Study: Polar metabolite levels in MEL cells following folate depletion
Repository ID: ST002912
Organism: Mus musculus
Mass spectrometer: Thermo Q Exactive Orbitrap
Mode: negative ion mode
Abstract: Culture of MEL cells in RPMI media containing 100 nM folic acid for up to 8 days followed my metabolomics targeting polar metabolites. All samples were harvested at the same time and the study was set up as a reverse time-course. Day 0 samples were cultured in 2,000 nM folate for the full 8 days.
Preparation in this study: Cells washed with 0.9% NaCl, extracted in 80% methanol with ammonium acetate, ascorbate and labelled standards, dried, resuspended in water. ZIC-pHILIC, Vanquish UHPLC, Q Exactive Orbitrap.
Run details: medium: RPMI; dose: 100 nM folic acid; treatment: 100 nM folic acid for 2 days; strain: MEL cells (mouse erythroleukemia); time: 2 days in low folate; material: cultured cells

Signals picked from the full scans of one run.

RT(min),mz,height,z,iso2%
19.21,344.878,2.4e5,-,-
19.21,673.800,2.2e5,-,-
19.21,400.834,2.0e5,-,-
19.21,188.871,1.7e5,-,-
19.21,205.966,1.7e5,-,-
19.21,122.932,1.7e5,-,-
19.21,296.920,1.6e5,-,-
19.21,803.408,1.6e5,-,-
19.21,186.973,1.4e5,-,-
19.21,73.977,1.3e5,-,-
19.21,91.745,9.2e4,-,-
19.23,366.886,1.9e5,-,-
19.23,362.892,1.7e5,-,-
19.23,228.841,1.4e5,-,-
19.23,70.313,1.3e5,-,-
19.23,334.696,1.2e5,-,-
19.26,547.829,4.9e5,-,-
19.26,419.868,2.4e5,-,-
19.26,346.889,2.2e5,-,-
19.26,417.858,1.7e5,-,-
19.26,73.727,8.8e4,-,-
19.28,100.982,3.3e5,-,-
19.28,452.854,2.2e5,-,-
19.28,332.902,1.9e5,-,-
19.28,208.955,1.8e5,-,-
19.28,527.832,1.5e5,-,-
19.28,189.027,1.5e5,-,-
19.28,314.919,1.3e5,-,-
19.28,568.816,9.9e4,-,-
19.31,142.983,1.5e5,-,-
19.31,485.855,8.7e4,-,-
19.31,160.965,8.6e4,-,-
19.33,122.963,3.6e5,-,-
19.33,336.890,1.2e5,-,-
19.33,394.852,1.2e5,-,-
19.33,368.874,1.1e5,-,-
19.33,229.024,9.7e4,-,-
19.33,100.953,9.6e4,-,-
19.35,333.900,3.1e5,-,-
19.35,168.962,2.4e5,-,-
19.35,96.978,1.4e5,-,-
19.35,286.923,8.7e4,-,-
19.35,288.888,8.0e4,-,-
19.35,253.927,7.2e4,-,-
19.38,434.844,7.4e4,-,-
19.38,292.909,7.2e4,-,-
19.38,418.867,5.4e4,-,-
19.40,412.887,1.0e5,-,-
19.40,188.852,9.5e4,-,-
19.40,799.734,8.1e4,-,-
19.40,503.825,7.7e4,-,-
19.42,222.916,2.4e5,-,-
19.42,620.788,2.3e5,-,-
19.42,567.804,1.9e5,-,-
19.42,852.718,1.2e5,-,-
19.42,189.024,7.9e4,-,-
19.42,641.285,6.3e4,-,-
19.45,122.964,2.1e5,-,-
19.45,587.800,2.1e5,-,-
19.45,726.753,2.0e5,-,-
19.45,779.736,1.8e5,-,-
19.45,180.958,1.5e5,-,-
19.45,905.697,1.2e5,-,-
19.45,240.950,8.2e4,-,-
19.45,123.005,6.9e4,-,-
19.45,115.077,5.5e4,-,-
19.45,108.046,4.5e4,-,-
19.45,119.035,3.6e4,-,-
19.47,129.020,3.5e5,-,-
19.47,673.771,2.4e5,-,-
19.47,116.929,2.0e5,-,-
19.47,640.783,1.9e5,-,-
19.47,746.748,1.7e5,-,-
19.47,100.982,1.7e5,-,-
19.47,693.767,1.5e5,-,-
19.47,832.716,1.3e5,-,-
19.47,938.680,8.5e4,-,-
19.47,461.838,8.3e4,-,-
19.47,194.953,5.6e4,-,-
19.47,253.907,4.9e4,-,-
19.50,628.775,4.7e5,-,-
19.50,840.707,2.7e5,-,-
19.50,946.671,1.4e5,-,-
19.50,668.766,7.2e4,-,-
19.50,376.372,6.4e4,-,-
19.52,562.801,3.9e5,-,-
19.52,734.739,2.6e5,-,-
19.52,342.884,1.8e5,-,-
19.52,856.681,1.4e5,-,-
19.52,595.787,9.3e4,-,-
19.52,701.754,8.8e4,-,-
19.52,524.807,7.8e4,-,-
19.52,302.891,7.4e4,-,-
19.52,356.376,6.2e4,-,-
19.52,293.899,5.8e4,-,-
19.52,454.841,5.2e4,-,-
19.52,432.875,4.1e4,-,-
19.54,94.993,5.7e5,-,-
19.54,363.861,3.2e5,-,-
19.54,644.749,2.4e5,-,-
19.54,383.857,2.4e5,-,-
19.54,578.776,1.8e5,-,-
19.54,750.716,1.6e5,-,-
19.54,500.826,1.5e5,-,-
19.54,575.790,1.3e5,-,-
19.54,326.910,8.1e4,-,-
19.54,391.845,7.0e4,-,-
19.54,962.646,6.2e4,-,-
19.54,328.889,5.6e4,-,-
19.54,477.812,5.1e4,-,-
19.57,538.781,2.9e5,-,-
19.57,284.899,2.7e5,-,-
19.57,288.896,2.3e5,-,-
19.57,424.830,2.3e5,-,-
19.57,371.848,1.6e5,-,-
19.57,286.917,1.1e5,-,-
19.57,474.808,7.2e4,-,-
19.57,388.869,6.1e4,-,-
19.57,392.882,5.3e4,-,-
19.57,322.897,4.7e4,-,-
19.59,178.934,5.0e5,-,-
19.59,472.810,4.2e5,-,-
19.59,554.757,2.4e5,-,-
19.59,222.924,1.7e5,-,-
19.59,660.722,1.2e5,-,-
19.59,282.904,1.2e5,-,-
19.59,440.804,1.1e5,-,-
19.59,594.749,1.1e5,-,-
19.59,516.800,1.1e5,-,-
19.59,490.782,6.8e4,-,-
19.59,348.876,5.9e4,-,-
19.59,410.836,5.0e4,-,-
19.59,540.780,4.8e4,-,-
19.59,344.864,3.7e4,-,-
19.62,304.870,3.9e5,-,-
19.62,488.784,3.8e5,-,-
19.62,368.843,2.1e5,-,-
19.62,570.731,2.1e5,-,-
19.62,161.958,1.9e5,-,-
19.62,450.789,1.7e5,-,-
19.62,676.697,1.5e5,-,-
19.62,532.774,1.4e5,-,-
19.62,220.945,1.3e5,-,-
19.62,238.890,9.6e4,-,-
19.62,610.725,8.6e4,-,-
19.62,187.935,8.5e4,-,-
19.62,388.853,7.7e4,-,-
19.62,138.947,7.5e4,-,-
19.62,138.937,6.9e4,-,-
19.62,364.850,6.6e4,-,-
19.62,556.755,5.7e4,-,-
19.62,300.874,4.2e4,-,-
19.62,404.843,4.1e4,-,-
19.62,180.933,3.5e4,-,-
19.64,504.758,2.0e5,-,-
19.64,216.932,1.9e5,-,-
19.64,244.932,1.2e5,-,-
19.64,548.748,1.2e5,-,-
19.64,426.810,1.1e5,-,-
19.64,626.699,8.7e4,-,-
19.64,158.951,8.2e4,-,-
19.64,506.756,7.4e4,-,-
19.64,202.941,7.3e4,-,-
19.64,692.672,6.8e4,-,-
19.64,198.963,5.5e4,-,-
19.64,670.687,2.7e4,-,-
19.67,466.763,2.0e5,-,-
19.67,564.723,1.7e5,-,-
19.67,586.704,1.7e5,-,-
19.67,404.828,1.7e5,-,-
19.67,708.645,8.6e4,-,-
19.67,444.781,7.9e4,-,-
19.67,306.868,7.4e4,-,-
19.67,269.881,6.7e4,-,-
19.67,456.778,6.7e4,-,-
19.67,686.664,6.7e4,-,-
19.67,588.703,6.1e4,-,-
19.67,644.671,5.9e4,-,-
19.67,406.826,5.1e4,-,-
19.67,358.858,4.8e4,-,-
19.67,324.857,4.6e4,-,-
19.69,400.791,4.0e5,-,-
19.69,602.678,2.1e5,-,-
19.69,520.732,1.9e5,-,-
19.69,282.888,1.6e5,-,-
19.69,298.878,1.4e5,-,-
19.69,117.955,9.8e4,-,-
19.69,238.898,9.3e4,-,-
19.69,98.949,8.7e4,-,-
19.69,522.730,7.1e4,-,-
19.69,862.532,6.9e4,-,-
19.69,360.838,5.5e4,-,-
19.69,566.721,5.4e4,-,-
19.69,281.249,5.3e4,-,-
19.69,203.909,5.2e4,-,-
19.69,114.020,4.7e4,-,-
19.69,664.680,4.2e4,-,-
19.69,325.847,4.0e4,-,-
19.69,190.036,3.9e4,-,-
19.69,278.878,3.5e4,-,-
19.69,123.902,3.3e4,-,-
19.71,580.697,2.5e5,-,-
19.71,442.784,2.2e5,-,-
19.71,116.955,2.1e5,-,-
19.71,285.855,1.2e5,-,-
19.71,538.703,9.9e4,-,-
19.71,740.592,9.6e4,-,-
19.71,604.677,9.0e4,-,-
19.71,702.638,7.1e4,-,-
19.71,139.052,6.0e4,-,-
19.71,169.099,5.8e4,-,-
19.71,658.645,5.8e4,-,-
19.71,504.784,5.2e4,-,-
19.71,842.551,3.6e4,-,-
19.71,542.738,3.4e4,-,-
19.71,152.036,2.7e4,-,-
19.74,180.953,1.4e5,-,-
19.74,582.695,1.4e5,-,-
19.74,620.652,1.0e5,-,-
19.74,224.884,8.2e4,-,-
19.74,680.656,7.4e4,-,-
19.74,878.505,6.8e4,-,-
19.74,380.824,6.5e4,-,-
19.74,132.937,4.8e4,-,-
19.74,87.045,4.3e4,-,-
19.74,158.938,4.1e4,-,-
19.76,618.654,2.2e5,-,-
19.76,536.705,2.1e5,-,-
19.76,520.757,1.8e5,-,-
19.76,558.715,1.6e5,-,-
19.76,280.851,1.1e5,-,-
19.76,856.526,1.0e5,-,-
19.76,718.611,9.8e4,-,-
19.76,376.812,7.5e4,-,-
19.76,154.909,7.0e4,-,-
19.76,720.609,6.8e4,-,-
19.76,194.908,6.2e4,-,-
19.76,896.479,5.7e4,-,-
19.76,758.566,5.3e4,-,-
19.76,163.062,4.4e4,-,-
19.76,738.583,4.0e4,-,-
19.76,360.826,3.1e4,-,-
19.76,146.025,3.0e4,-,-
19.79,129.020,3.7e5,-,-
19.79,143.035,8.8e4,-,-
19.79,894.479,8.4e4,-,-
19.79,620.716,7.5e4,-,-
19.79,858.523,6.1e4,-,-
19.79,374.832,6.1e4,-,-
19.79,316.850,6.1e4,-,-
19.79,223.889,5.2e4,-,-
19.79,214.937,5.2e4,-,-
19.79,158.083,5.1e4,-,-
19.79,674.620,5.0e4,-,-
19.79,127.052,4.3e4,-,-
19.81,552.679,2.5e5,-,-
19.81,696.629,1.8e5,1,62
19.81,115.976,1.5e5,-,-
19.81,318.865,1.2e5,-,-
19.81,116.953,1.1e5,-,-
19.81,382.845,1.0e5,-,-
19.81,418.764,1.0e5,-,-
19.81,834.541,1.0e5,-,-
19.81,98.025,9.9e4,-,-
19.81,756.568,9.0e4,-,-
19.81,600.666,8.5e4,-,-
19.81,522.755,7.5e4,-,-
19.81,100.965,7.0e4,-,-
19.81,655.635,6.6e4,-,-
19.81,682.655,4.5e4,-,-
19.81,567.702,4.1e4,-,-
19.81,600.731,4.0e4,-,-
19.83,596.670,5.4e5,1,51
19.83,416.765,5.1e5,-,-
19.83,634.628,4.2e5,-,-
19.83,636.626,2.3e5,-,-
19.83,734.585,2.1e5,-,-
19.83,400.817,2.1e5,-,-
19.83,460.755,2.0e5,-,-
19.83,154.922,1.4e5,-,-
19.83,658.672,1.3e5,-,-
19.83,872.500,1.2e5,-,-
19.83,117.001,1.2e5,-,-
19.83,362.797,1.1e5,-,-
19.83,160.942,9.9e4,-,-
19.83,818.568,7.9e4,-,-
19.83,179.930,7.9e4,-,-
19.83,798.586,7.9e4,-,-
19.83,560.713,7.7e4,-,-
19.83,912.452,7.4e4,-,-
19.83,577.691,7.3e4,-,-
19.83,635.658,4.9e4,-,-
19.83,754.596,4.4e4,-,-
19.83,114.926,4.1e4,-,-
19.83,402.789,3.5e4,-,-
19.86,240.858,5.4e5,-,-
19.86,177.932,5.3e5,-,-
19.86,300.860,4.0e5,-,-
19.86,538.729,3.1e5,-,-
19.86,652.600,2.6e5,-,-
19.86,242.896,2.6e5,-,-
19.86,422.799,2.1e5,-,-
19.86,554.679,1.6e5,-,-
19.86,141.974,1.2e5,-,-
19.86,252.893,1.1e5,-,-
19.86,910.454,1.1e5,-,-
19.86,654.598,1.0e5,-,-
19.86,299.866,1.0e5,-,-
19.86,575.689,9.0e4,-,-
19.86,598.733,8.5e4,-,-
19.86,928.425,7.6e4,-,-
19.86,134.047,7.4e4,-,-
19.86,586.678,6.7e4,-,-
19.86,310.839,6.6e4,-,-
19.86,638.625,6.5e4,-,-
19.86,439.777,6.5e4,-,-
19.86,660.670,6.3e4,-,-
19.86,615.646,5.8e4,-,-
19.86,500.774,5.6e4,-,-
19.86,210.882,5.4e4,-,-
19.86,892.469,4.6e4,-,-
19.86,262.911,4.3e4,-,-
19.86,526.708,4.3e4,-,-
19.86,776.539,4.3e4,-,-
19.86,704.616,4.3e4,-,-
19.86,758.630,4.1e4,-,-
19.86,508.718,4.0e4,-,-
19.86,392.775,3.7e4,-,-
19.86,72.990,2.9e4,-,-
19.88,301.829,3.2e5,-,-
19.88,262.904,2.6e5,-,-
19.88,256.871,1.7e5,-,-
19.88,772.542,1.5e5,-,-
19.88,616.642,1.2e5,-,-
19.88,174.925,1.1e5,-,-
19.88,240.864,1.0e5,-,-
19.88,303.827,9.7e4,-,-
19.88,202.902,8.9e4,-,-
19.88,390.806,8.8e4,-,-
19.88,774.541,8.8e4,-,-
19.88,796.587,7.4e4,-,-
19.88,376.799,7.4e4,-,-
19.88,415.771,7.2e4,-,-
19.88,234.904,6.5e4,-,-
19.88,605.656,6.5e4,-,-
19.88,636.658,6.0e4,-,-
19.88,534.710,5.3e4,-,-
19.88,159.966,4.9e4,-,-
19.88,792.513,4.5e4,-,-
19.88,218.920,4.4e4,-,-
19.88,625.667,3.9e4,-,-
19.88,462.755,3.6e4,-,-
19.88,676.619,3.5e4,-,-
19.91,340.814,3.1e5,1,-
19.91,218.915,2.8e5,-,-
19.91,296.824,2.6e5,-,-
19.91,334.839,2.5e5,-,-
19.91,114.981,2.4e5,-,-
19.91,98.949,2.2e5,-,-
19.91,498.775,1.6e5,-,-
19.91,158.912,1.2e5,-,-
19.91,812.561,1.2e5,-,-
19.91,500.709,1.0e5,-,-
19.91,926.428,8.0e4,-,-
19.91,401.786,8.0e4,-,-
19.91,836.542,7.8e4,-,-
19.91,276.896,7.8e4,-,-
19.91,663.623,7.7e4,-,-
19.91,472.751,7.2e4,-,-
19.91,296.850,6.6e4,-,-
19.91,644.645,6.1e4,-,-
19.91,113.025,5.8e4,-,-
19.91,194.937,5.7e4,-,-
19.91,90.936,5.4e4,-,-
19.91,182.911,5.3e4,-,-
19.91,359.794,3.9e4,-,-
19.91,423.767,3.2e4,-,-
19.93,574.688,4.5e5,-,-
19.93,674.648,3.7e5,1,50
19.93,116.964,3.7e5,-,-
19.93,636.690,3.5e5,-,-
19.93,116.963,3.5e5,-,-
19.93,378.770,2.8e5,-,-
19.93,236.874,2.7e5,-,-
19.93,196.927,2.7e5,-,-
19.93,516.683,2.2e5,-,-
19.93,236.872,2.0e5,-,-
19.93,576.687,2.0e5,-,-
19.93,750.561,1.9e5,1,90
19.93,440.771,1.9e5,-,-
19.93,570.653,1.8e5,-,-
19.93,434.737,1.7e5,-,-
19.93,392.786,1.5e5,-,-
19.93,788.516,1.5e5,-,-
19.93,888.473,1.5e5,-,-
19.93,160.957,1.4e5,-,-
19.93,852.516,1.4e5,-,-
19.93,736.583,1.4e5,-,-
19.93,874.497,1.2e5,-,-
19.93,150.947,1.1e5,-,-
